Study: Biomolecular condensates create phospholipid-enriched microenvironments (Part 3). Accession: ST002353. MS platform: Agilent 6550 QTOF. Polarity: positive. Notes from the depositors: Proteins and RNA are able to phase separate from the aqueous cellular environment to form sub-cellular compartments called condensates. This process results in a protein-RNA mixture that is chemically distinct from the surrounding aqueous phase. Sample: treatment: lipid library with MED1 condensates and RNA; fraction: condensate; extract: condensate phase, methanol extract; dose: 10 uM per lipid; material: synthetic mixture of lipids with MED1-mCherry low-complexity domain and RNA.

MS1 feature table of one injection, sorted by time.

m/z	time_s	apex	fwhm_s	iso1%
495.242	577	2.0e4	6	-
326.204	577	1.9e4	8	-
130.050	577	1.6e4	6	-
289.090	577	1.6e4	4	-
209.117	577	1.6e4	6	-
277.182	577	1.5e4	6	-
531.313	577	1.4e4	5	-
294.206	578	5.8e4	13	-
205.082	578	4.8e4	16	-
343.111	578	4.7e4	10	-
221.118	578	4.3e4	15	-
226.152	578	1.7e4	7	-
438.282	578	1.6e4	4	-
124.087	578	1.6e4	5	-
302.197	578	1.5e4	6	-
295.205	578	1.2e4	6	-
368.255	579	5.6e4	9	-
160.061	579	4.4e4	13	-
824.393	579	2.1e4	4	-
60.044	579	2.0e4	10	-
473.264	579	2.0e4	5	-
132.066	579	1.9e4	8	-
412.282	579	1.7e4	4	-
383.254	580	5.2e4	9	-
369.242	580	4.9e4	7	-
625.391	580	3.4e4	7	-
416.228	580	3.0e4	6	-
306.130	580	2.0e4	5	-
127.050	581	5.1e4	7	-
332.332	582	6.8e4	11	-
466.286	582	3.6e4	7	-
456.338	590	5.7e4	13	-
294.116	592	6.5e4	7	-
350.167	592	2.9e4	9	-
189.087	595	2.9e4	10	-
304.300	597	5.2e4	9	-
534.312	597	2.3e4	8	-
460.294	597	2.0e4	6	-
369.188	597	1.7e4	6	-
374.342	598	4.3e4	8	-
274.181	598	3.9e4	8	-
345.037	598	2.9e4	7	-
809.428	598	1.4e4	6	-
840.369	598	1.3e4	4	-
902.553	598	9.9e3	4	-
219.174	599	4.8e4	9	-
295.203	599	3.4e4	10	-
346.021	599	2.7e4	6	-
60.043	599	1.9e4	10	-
436.275	599	1.8e4	6	-
244.206	599	1.5e4	6	-
828.516	599	1.4e4	5	-
346.229	599	1.4e4	4	-
132.065	599	1.0e4	4	-
368.255	600	6.5e4	8	-
309.093	600	6.0e4	6	-
445.289	600	5.4e4	9	40
383.254	600	5.1e4	8	25
872.543	600	3.9e4	9	46
230.248	600	3.4e4	7	-
294.178	600	3.4e4	11	-
500.307	600	3.2e4	7	38
249.108	600	2.8e4	8	-
160.060	600	2.6e4	8	-
203.103	600	2.5e4	6	-
118.086	600	1.9e4	6	-
174.076	600	1.8e4	5	-
582.424	600	1.7e4	5	-
443.233	600	1.6e4	5	-
379.182	600	1.6e4	5	-
593.323	600	1.5e4	4	-
302.196	600	1.3e4	5	-
201.087	600	1.2e4	5	-
263.087	600	1.1e4	5	-
228.232	600	1.0e4	4	-
369.241	601	5.3e4	7	-
343.111	601	3.9e4	9	-
262.180	601	2.8e4	7	-
223.206	601	2.7e4	10	-
266.212	601	2.5e4	8	-
568.373	601	2.3e4	7	-
412.281	601	2.3e4	6	-
623.448	601	2.2e4	7	-
473.265	601	1.5e4	5	-
680.497	601	1.5e4	6	-
408.242	601	1.5e4	5	-
398.363	601	1.4e4	4	-
261.108	601	1.3e4	4	-
653.421	601	1.2e4	4	-
376.356	601	1.1e4	4	-
1019.703	601	1.1e4	4	-
346.311	602	6.1e4	8	25
294.205	602	5.0e4	10	-
221.117	602	4.1e4	11	-
335.233	602	3.8e4	7	-
251.237	602	3.1e4	10	-
824.428	602	2.7e4	8	-
310.201	602	2.4e4	9	-
429.218	602	2.4e4	7	-
288.289	602	2.2e4	5	-
